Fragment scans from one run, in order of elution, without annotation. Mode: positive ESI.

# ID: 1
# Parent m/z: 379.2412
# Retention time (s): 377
272.1447 : 100
244.1110 : 93
360.1732 : 51
205.0979 : 49
242.0969 : 46
257.1243 : 45
247.0804 : 32
228.0946 : 32
225.0826 : 30
202.1194 : 29
185.0951 : 28
321.1214 : 28
213.1302 : 28
246.1231 : 28
$$$$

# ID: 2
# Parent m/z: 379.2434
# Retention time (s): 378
245.0989 : 100
273.1434 : 89
229.0976 : 70
244.1093 : 65
360.1827 : 61
195.1080 : 60
242.0745 : 53
243.1028 : 52
205.1089 : 52
258.1199 : 48
377.3665 : 47
303.1821 : 46
272.1443 : 45
220.0965 : 44
$$$$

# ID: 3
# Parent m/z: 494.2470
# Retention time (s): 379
244.1125 : 100
494.2403 : 80
360.1783 : 67
477.2393 : 58
476.2336 : 55
245.1166 : 38
407.1710 : 30
415.3041 : 25
315.1929 : 19
415.1591 : 16
231.0941 : 16
347.1846 : 16
219.0972 : 16
322.1554 : 15
$$$$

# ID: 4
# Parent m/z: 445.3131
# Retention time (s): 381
362.1906 : 100
445.3109 : 66
363.1961 : 20
364.1973 : 11
245.1304 : 7
223.0693 : 6
246.1260 : 6
213.1617 : 5
301.2035 : 5
191.0854 : 4
229.0645 : 4
261.1143 : 4
378.3517 : 4
442.3494 : 4
$$$$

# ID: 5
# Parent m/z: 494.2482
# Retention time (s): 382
244.1116 : 100
360.1693 : 59
494.2442 : 58
361.1765 : 25
476.2312 : 21
349.2461 : 17
415.2978 : 17
197.1294 : 14
184.0745 : 13
478.2706 : 11
413.3382 : 10
450.2797 : 10
218.0731 : 10
228.1133 : 10
$$$$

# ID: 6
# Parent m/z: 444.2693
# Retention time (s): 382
362.1922 : 100
444.2676 : 28
363.1915 : 28
184.0792 : 9
285.1789 : 7
364.1930 : 6
248.1366 : 6
339.2230 : 5
332.1165 : 4
353.1334 : 4
193.1134 : 4
251.1448 : 4
309.1674 : 4
196.1128 : 4
$$$$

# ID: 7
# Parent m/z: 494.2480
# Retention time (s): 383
244.1124 : 100
360.1742 : 54
494.2498 : 39
476.2365 : 32
361.1750 : 20
243.1049 : 19
230.0951 : 14
269.2431 : 14
199.1072 : 12
308.1220 : 11
231.1359 : 11
403.2532 : 11
415.3021 : 11
326.2849 : 11
$$$$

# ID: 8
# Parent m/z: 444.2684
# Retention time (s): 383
362.1902 : 100
363.1927 : 41
444.2644 : 16
364.1963 : 15
315.1924 : 8
189.1290 : 7
184.0761 : 6
428.2056 : 6
173.1341 : 6
187.1089 : 6
340.0383 : 6
297.2581 : 6
248.1257 : 6
268.1817 : 6
$$$$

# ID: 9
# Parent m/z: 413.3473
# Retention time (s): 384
413.3455 : 100
354.3025 : 71
396.3161 : 57
256.2608 : 34
359.1425 : 19
340.8373 : 19
341.1360 : 19
299.1926 : 18
249.1278 : 17
351.1035 : 17
373.2256 : 16
184.0741 : 15
385.1685 : 15
261.0887 : 15
$$$$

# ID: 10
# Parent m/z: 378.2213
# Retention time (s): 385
378.2223 : 100
376.2076 : 24
286.1577 : 17
244.1111 : 14
230.0960 : 9
246.1272 : 7
272.1440 : 5
243.1060 : 5
245.1178 : 4
287.1641 : 3
228.0965 : 3
273.1468 : 2
258.1278 : 2
288.1692 : 2
$$$$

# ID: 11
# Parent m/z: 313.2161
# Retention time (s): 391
313.2136 : 100
197.1337 : 50
238.1739 : 34
253.1977 : 31
179.0836 : 19
211.1439 : 18
169.1012 : 17
282.1869 : 15
185.1299 : 14
183.1183 : 14
239.1722 : 14
227.1492 : 13
171.1206 : 12
226.1350 : 12
$$$$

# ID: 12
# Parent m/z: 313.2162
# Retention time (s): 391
313.2178 : 100
238.1735 : 65
253.1955 : 31
211.1522 : 25
239.1806 : 22
254.1949 : 18
224.1514 : 16
269.1956 : 16
185.1377 : 13
213.1275 : 12
223.1572 : 11
183.1188 : 10
241.1590 : 10
179.0829 : 10
$$$$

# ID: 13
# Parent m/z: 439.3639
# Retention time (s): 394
439.3580 : 100
380.3110 : 54
422.3392 : 19
389.1093 : 18
423.3493 : 18
337.1850 : 14
337.2958 : 14
262.1218 : 14
378.1825 : 14
194.1045 : 14
247.2431 : 13
258.1223 : 13
282.0732 : 12
419.1834 : 12
$$$$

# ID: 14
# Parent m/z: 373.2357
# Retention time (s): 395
373.2350 : 100
187.1141 : 71
341.2078 : 43
290.1950 : 40
215.0422 : 38
357.1584 : 37
237.1089 : 36
244.1215 : 36
317.1827 : 36
230.0908 : 34
185.0628 : 34
355.1617 : 34
242.0981 : 34
335.1942 : 33
$$$$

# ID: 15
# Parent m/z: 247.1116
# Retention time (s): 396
229.1029 : 100
247.1085 : 62
183.1199 : 16
231.0780 : 15
193.1237 : 14
204.0983 : 14
203.0809 : 13
219.1337 : 12
229.1494 : 10
215.0835 : 10
179.0797 : 10
185.1127 : 9
228.0946 : 9
216.0933 : 9
$$$$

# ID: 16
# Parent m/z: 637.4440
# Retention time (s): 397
319.2250 : 100
341.2048 : 46
635.3455 : 37
245.1183 : 26
320.2253 : 23
301.2171 : 23
205.1284 : 21
414.7179 : 20
347.2244 : 20
229.1394 : 18
220.0731 : 18
275.0591 : 18
281.1132 : 18
302.2180 : 17
$$$$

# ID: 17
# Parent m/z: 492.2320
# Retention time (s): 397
492.2322 : 100
244.1120 : 26
489.3378 : 15
231.1214 : 9
232.1083 : 9
360.1788 : 8
353.1720 : 7
438.1976 : 7
490.3528 : 7
175.0819 : 6
196.0808 : 6
221.1065 : 6
338.2105 : 6
302.1813 : 6
$$$$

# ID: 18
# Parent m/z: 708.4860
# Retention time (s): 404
277.2174 : 100
373.2350 : 63
233.1924 : 47
184.0761 : 35
209.1147 : 33
207.1057 : 32
253.1589 : 26
278.2232 : 26
229.0789 : 24
203.1373 : 23
252.1730 : 23
389.2479 : 21
301.2220 : 21
706.4456 : 20
$$$$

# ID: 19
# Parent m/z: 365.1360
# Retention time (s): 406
255.2104 : 100
286.1581 : 35
301.2173 : 35
365.1328 : 26
287.1626 : 18
199.1500 : 18
363.1975 : 12
363.1524 : 11
217.1213 : 11
209.1204 : 10
211.1455 : 9
333.2444 : 9
229.1294 : 8
278.1168 : 8
$$$$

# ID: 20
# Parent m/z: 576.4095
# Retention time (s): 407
233.1880 : 100
277.2199 : 88
184.0716 : 27
234.1940 : 26
390.1686 : 25
541.2997 : 24
300.1747 : 22
201.1601 : 22
259.2096 : 22
278.2268 : 21
308.1477 : 20
574.4069 : 20
321.1226 : 20
279.2169 : 20
$$$$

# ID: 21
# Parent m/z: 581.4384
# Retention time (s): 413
581.4378 : 100
579.4153 : 6
184.0768 : 5
309.2002 : 5
214.1281 : 3
578.3070 : 3
269.1626 : 3
335.1922 : 3
494.2794 : 3
195.1146 : 3
313.2147 : 3
175.1080 : 3
317.1136 : 3
508.7752 : 3
$$$$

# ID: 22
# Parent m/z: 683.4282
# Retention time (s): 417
353.2116 : 100
681.3989 : 43
351.2510 : 33
184.0706 : 30
359.1999 : 25
265.1362 : 25
680.3901 : 25
333.2057 : 24
509.2640 : 22
264.1964 : 22
353.2667 : 21
666.3499 : 20
261.2252 : 20
373.2362 : 19
$$$$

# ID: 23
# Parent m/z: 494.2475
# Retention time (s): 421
244.1091 : 100
360.1720 : 69
245.1174 : 40
247.0732 : 39
476.2467 : 38
376.1614 : 36
494.2495 : 33
276.1582 : 30
217.1039 : 27
285.1452 : 24
253.1750 : 23
309.2255 : 18
205.1056 : 18
331.1515 : 18
$$$$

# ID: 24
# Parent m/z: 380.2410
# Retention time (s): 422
380.2403 : 100
231.1123 : 86
378.2233 : 61
272.1384 : 44
274.1600 : 35
273.1506 : 31
217.1115 : 28
229.1088 : 27
247.1166 : 27
204.0905 : 26
231.0872 : 25
270.1239 : 23
232.1199 : 23
245.1313 : 23
$$$$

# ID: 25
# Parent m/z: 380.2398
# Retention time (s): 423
378.2207 : 100
286.1624 : 28
245.1016 : 20
378.3000 : 14
287.1696 : 13
363.1972 : 13
228.0905 : 13
264.1136 : 11
259.1301 : 11
217.1010 : 11
273.1564 : 9
232.1165 : 9
246.1037 : 9
343.1505 : 8
$$$$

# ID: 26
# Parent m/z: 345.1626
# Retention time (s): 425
229.0996 : 100
228.0951 : 16
254.1073 : 11
230.1011 : 9
201.1644 : 9
215.0874 : 8
202.0876 : 7
330.1327 : 7
289.0356 : 7
226.0825 : 7
219.2088 : 6
231.1118 : 6
217.1007 : 6
245.1636 : 6
$$$$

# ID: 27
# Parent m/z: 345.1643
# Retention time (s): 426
229.1019 : 100
230.1092 : 32
228.0972 : 25
264.1450 : 19
178.0849 : 19
343.3238 : 18
183.1396 : 16
241.1018 : 15
317.1296 : 13
269.1894 : 12
316.1627 : 12
272.2061 : 12
297.2145 : 12
205.0685 : 12
$$$$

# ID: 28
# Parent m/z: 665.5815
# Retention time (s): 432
351.3036 : 100
369.3110 : 71
352.2878 : 59
411.3608 : 54
387.3201 : 35
184.0745 : 34
237.2259 : 31
383.3223 : 31
333.2934 : 24
370.3156 : 18
663.4651 : 17
665.5785 : 16
369.2290 : 15
309.2900 : 15
$$$$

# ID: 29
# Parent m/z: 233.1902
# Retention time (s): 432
217.1602 : 100
233.1926 : 73
218.1596 : 23
215.0928 : 12
201.1348 : 7
219.1736 : 7
193.0975 : 6
216.0899 : 6
184.1357 : 5
204.0840 : 4
221.8698 : 3
$$$$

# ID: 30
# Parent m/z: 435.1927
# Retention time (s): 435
307.1150 : 100
185.1329 : 67
241.1933 : 47
325.1208 : 35
393.1986 : 29
315.1909 : 27
309.1282 : 26
284.1281 : 22
414.1789 : 22
415.1745 : 20
210.1374 : 19
355.2588 : 19
231.1392 : 19
411.1634 : 18
$$$$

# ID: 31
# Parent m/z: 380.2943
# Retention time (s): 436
378.2152 : 100
286.1553 : 39
253.1945 : 24
272.1418 : 24
263.1060 : 23
211.1478 : 14
231.0931 : 13
173.1312 : 11
247.1106 : 11
183.1177 : 10
197.1314 : 10
288.1755 : 9
229.0994 : 9
333.1655 : 9
$$$$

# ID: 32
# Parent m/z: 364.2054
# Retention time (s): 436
364.2048 : 100
233.1177 : 23
215.0841 : 10
232.1115 : 9
272.1442 : 8
286.1557 : 6
244.1174 : 5
247.1126 : 4
218.0918 : 4
220.1048 : 4
246.1389 : 4
362.1969 : 4
234.1233 : 3
234.1032 : 3
$$$$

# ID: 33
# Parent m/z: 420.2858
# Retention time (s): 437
420.2894 : 100
418.2712 : 48
375.1858 : 12
371.2910 : 11
346.2099 : 11
388.0987 : 10
223.0965 : 10
312.1728 : 10
279.2138 : 10
225.0816 : 10
209.0202 : 9
184.0675 : 9
393.1889 : 9
293.1942 : 9
$$$$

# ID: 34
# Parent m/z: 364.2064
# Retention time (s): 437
364.2075 : 100
244.1081 : 14
234.0927 : 13
233.1192 : 11
232.1140 : 11
362.1932 : 8
219.1041 : 8
218.0961 : 7
230.0995 : 6
247.1127 : 5
235.1138 : 4
255.0774 : 4
246.1249 : 4
215.0831 : 4
$$$$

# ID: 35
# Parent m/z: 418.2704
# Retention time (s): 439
418.2651 : 100
416.3280 : 21
374.1903 : 16
282.0948 : 15
244.1435 : 15
327.1299 : 14
273.2223 : 13
387.1481 : 13
181.1039 : 12
168.0930 : 12
210.1167 : 12
257.2360 : 12
297.3026 : 12
366.0779 : 12
$$$$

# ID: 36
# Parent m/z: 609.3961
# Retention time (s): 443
609.4011 : 100
607.3460 : 29
231.1120 : 22
205.1020 : 21
607.3909 : 21
607.4368 : 20
184.0945 : 17
229.1573 : 17
410.1272 : 17
252.1196 : 16
345.1238 : 16
231.0777 : 15
459.3388 : 15
335.1872 : 15
$$$$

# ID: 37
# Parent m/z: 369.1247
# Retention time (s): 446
369.1299 : 100
279.0744 : 41
367.2208 : 21
235.1146 : 19
261.0673 : 18
327.2348 : 17
233.0067 : 15
257.0915 : 15
327.0884 : 15
255.1744 : 15
242.1993 : 14
349.1716 : 14
218.1007 : 13
254.0436 : 13
$$$$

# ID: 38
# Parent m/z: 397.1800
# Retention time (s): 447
221.0960 : 100
193.1021 : 42
245.0936 : 37
395.2711 : 21
203.0896 : 20
244.1281 : 18
230.1055 : 17
198.1455 : 17
257.2303 : 14
259.1328 : 14
262.0988 : 14
224.9993 : 14
206.1119 : 13
249.0336 : 13
$$$$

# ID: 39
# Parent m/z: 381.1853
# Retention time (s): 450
379.2244 : 100
378.2169 : 65
229.1032 : 41
204.0895 : 32
287.1571 : 24
217.0966 : 20
272.1408 : 19
245.0961 : 18
273.1467 : 17
234.0915 : 17
247.1096 : 16
286.1601 : 16
231.0788 : 16
363.3466 : 15
$$$$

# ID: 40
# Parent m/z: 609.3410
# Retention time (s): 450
609.3392 : 100
467.3744 : 23
360.1757 : 10
607.3298 : 8
592.2609 : 8
184.0747 : 7
231.1185 : 7
371.1161 : 7
355.2787 : 6
227.1458 : 6
402.1975 : 6
199.1097 : 6
580.2711 : 6
243.2106 : 6
$$$$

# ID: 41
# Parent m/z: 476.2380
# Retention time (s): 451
244.1155 : 100
343.1476 : 25
409.3091 : 20
301.1598 : 18
167.0910 : 16
385.1265 : 16
360.1623 : 16
380.1372 : 15
250.1428 : 14
242.1002 : 14
217.1092 : 13
366.2569 : 13
391.1602 : 13
181.1049 : 13
$$$$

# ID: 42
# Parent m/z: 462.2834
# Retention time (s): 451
462.2861 : 100
181.1280 : 30
350.1507 : 26
271.1782 : 25
217.1728 : 24
402.2657 : 24
221.0851 : 23
192.0513 : 22
297.2131 : 21
425.3571 : 21
175.1503 : 20
199.1388 : 20
459.3443 : 19
183.1215 : 18
$$$$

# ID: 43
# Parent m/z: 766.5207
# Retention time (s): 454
184.0737 : 100
467.3793 : 87
468.3746 : 81
607.4873 : 78
589.4847 : 68
507.4016 : 53
590.4880 : 46
277.2191 : 40
313.2785 : 38
763.4147 : 35
278.1165 : 33
351.2463 : 24
508.4019 : 24
314.2744 : 22
$$$$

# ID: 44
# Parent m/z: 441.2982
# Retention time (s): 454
211.1483 : 100
377.1903 : 100
208.1364 : 78
293.1980 : 72
219.1155 : 59
246.1375 : 58
213.1342 : 57
259.1660 : 56
397.3283 : 55
358.2324 : 53
181.1172 : 52
222.1340 : 52
254.7145 : 52
322.1617 : 51
$$$$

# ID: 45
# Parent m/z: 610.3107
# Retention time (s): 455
592.3053 : 100
610.3116 : 83
360.1771 : 46
476.2343 : 38
244.1099 : 33
361.1741 : 30
477.2394 : 28
189.1608 : 25
378.3219 : 25
608.3127 : 24
377.3170 : 23
245.1149 : 23
321.2515 : 22
358.1620 : 21
$$$$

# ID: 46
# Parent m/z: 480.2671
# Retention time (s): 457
480.2666 : 100
245.0972 : 5
227.1782 : 4
478.2169 : 4
215.1799 : 4
460.9554 : 4
301.1632 : 3
244.1196 : 3
247.1352 : 3
231.1215 : 3
178.0784 : 3
205.0344 : 3
280.1814 : 3
390.3677 : 3
$$$$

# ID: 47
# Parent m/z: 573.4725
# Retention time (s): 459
492.2351 : 100
217.1959 : 86
235.2060 : 76
253.2207 : 54
463.3499 : 43
245.1917 : 33
238.0644 : 32
529.3711 : 31
469.3996 : 29
332.1829 : 28
470.4097 : 25
218.1950 : 22
571.2446 : 22
187.1122 : 21
$$$$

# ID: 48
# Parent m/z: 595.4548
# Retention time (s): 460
595.4512 : 100
553.2809 : 7
535.2192 : 5
181.0233 : 5
503.2450 : 5
193.1215 : 4
481.1902 : 4
373.1677 : 4
567.2397 : 4
264.1012 : 4
235.2185 : 4
354.1357 : 4
593.3851 : 4
269.1938 : 4
$$$$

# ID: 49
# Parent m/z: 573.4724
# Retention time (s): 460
217.1936 : 100
253.2165 : 82
235.1996 : 75
299.1999 : 56
492.2279 : 41
494.2380 : 40
533.3353 : 38
493.2329 : 35
434.3291 : 34
439.3124 : 34
271.0983 : 34
439.2220 : 33
233.1849 : 33
231.1213 : 32
$$$$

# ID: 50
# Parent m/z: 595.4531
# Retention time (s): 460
595.4537 : 100
593.3373 : 8
593.4749 : 7
465.2903 : 7
203.0335 : 7
219.1116 : 6
221.1207 : 6
593.2341 : 5
202.0710 : 5
593.3873 : 5
553.2816 : 5
341.1124 : 5
504.1988 : 5
557.3179 : 5
$$$$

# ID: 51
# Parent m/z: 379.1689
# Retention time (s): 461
229.0986 : 100
248.1073 : 94
262.1244 : 67
217.0973 : 62
274.1589 : 59
230.1022 : 51
234.0868 : 49
247.1327 : 46
215.0891 : 43
205.0993 : 42
255.2118 : 41
191.0844 : 40
377.2144 : 40
270.3168 : 39
$$$$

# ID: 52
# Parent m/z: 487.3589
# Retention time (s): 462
487.3609 : 100
231.1143 : 19
205.0992 : 8
485.3166 : 8
255.1362 : 8
193.1243 : 8
247.1460 : 7
201.0861 : 6
379.3303 : 6
484.3158 : 6
335.3282 : 6
273.1958 : 5
323.1875 : 5
173.0923 : 5
$$$$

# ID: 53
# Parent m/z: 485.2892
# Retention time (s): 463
483.2885 : 100
482.2854 : 88
217.1221 : 54
244.1085 : 44
355.3282 : 44
310.1990 : 43
249.2192 : 42
286.1880 : 42
307.1984 : 42
237.1234 : 41
310.1596 : 36
180.1035 : 35
256.1553 : 34
385.1372 : 34
$$$$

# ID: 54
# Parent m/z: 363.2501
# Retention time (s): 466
245.1255 : 100
246.1292 : 45
361.2604 : 38
233.1287 : 35
205.1004 : 33
335.1002 : 30
230.1072 : 26
275.0866 : 25
337.1788 : 23
245.2306 : 23
251.2262 : 21
263.2282 : 21
247.1319 : 20
333.1784 : 19
$$$$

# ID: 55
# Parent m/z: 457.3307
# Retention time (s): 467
454.3344 : 100
285.1877 : 49
173.0975 : 47
185.1304 : 47
455.3427 : 45
257.1532 : 41
287.1355 : 41
197.1515 : 39
288.2671 : 39
375.3042 : 38
193.0770 : 37
195.1185 : 37
234.1597 : 36
227.1792 : 36
$$$$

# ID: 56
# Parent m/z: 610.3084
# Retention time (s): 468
547.2336 : 100
360.1740 : 78
548.2352 : 75
610.3059 : 74
608.3291 : 48
593.3019 : 47
592.2875 : 46
244.1134 : 43
477.2378 : 39
607.2591 : 39
608.2664 : 38
580.2601 : 38
549.2424 : 31
579.2545 : 30
$$$$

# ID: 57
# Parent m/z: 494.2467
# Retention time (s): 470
494.2486 : 100
244.1122 : 100
364.1693 : 27
245.1147 : 17
492.2673 : 17
256.1109 : 14
378.1833 : 10
258.1307 : 9
257.1162 : 8
231.1138 : 6
243.1072 : 5
365.1708 : 5
248.1085 : 4
247.1034 : 4
$$$$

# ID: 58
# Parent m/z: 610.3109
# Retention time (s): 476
360.1738 : 100
592.3019 : 55
476.2352 : 39
244.1135 : 31
594.3175 : 29
361.1750 : 27
299.2052 : 21
608.2957 : 19
349.2306 : 18
257.1242 : 18
362.1787 : 17
246.1007 : 17
477.2352 : 16
315.3018 : 13
$$$$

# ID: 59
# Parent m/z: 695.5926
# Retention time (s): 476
184.0741 : 100
399.3193 : 26
417.3341 : 11
381.3195 : 11
695.5963 : 10
578.5253 : 9
185.0760 : 9
693.3740 : 8
313.2668 : 8
577.5127 : 7
382.2914 : 7
247.1163 : 7
400.3307 : 7
382.3201 : 7
$$$$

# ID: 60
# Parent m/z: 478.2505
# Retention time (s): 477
478.2513 : 100
244.1152 : 5
245.1039 : 5
383.3292 : 5
231.1166 : 4
363.1908 : 4
362.1906 : 3
229.1036 : 3
307.1085 : 3
225.1650 : 3
255.1351 : 2
361.1834 : 2
253.2043 : 2
215.0860 : 2
$$$$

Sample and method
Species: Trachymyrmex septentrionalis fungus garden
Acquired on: maXis
Material: fungus garden
Method: C18 reversed phase, ESI, maXis Q-TOF
Extract: dichloromethane/methanol
Title: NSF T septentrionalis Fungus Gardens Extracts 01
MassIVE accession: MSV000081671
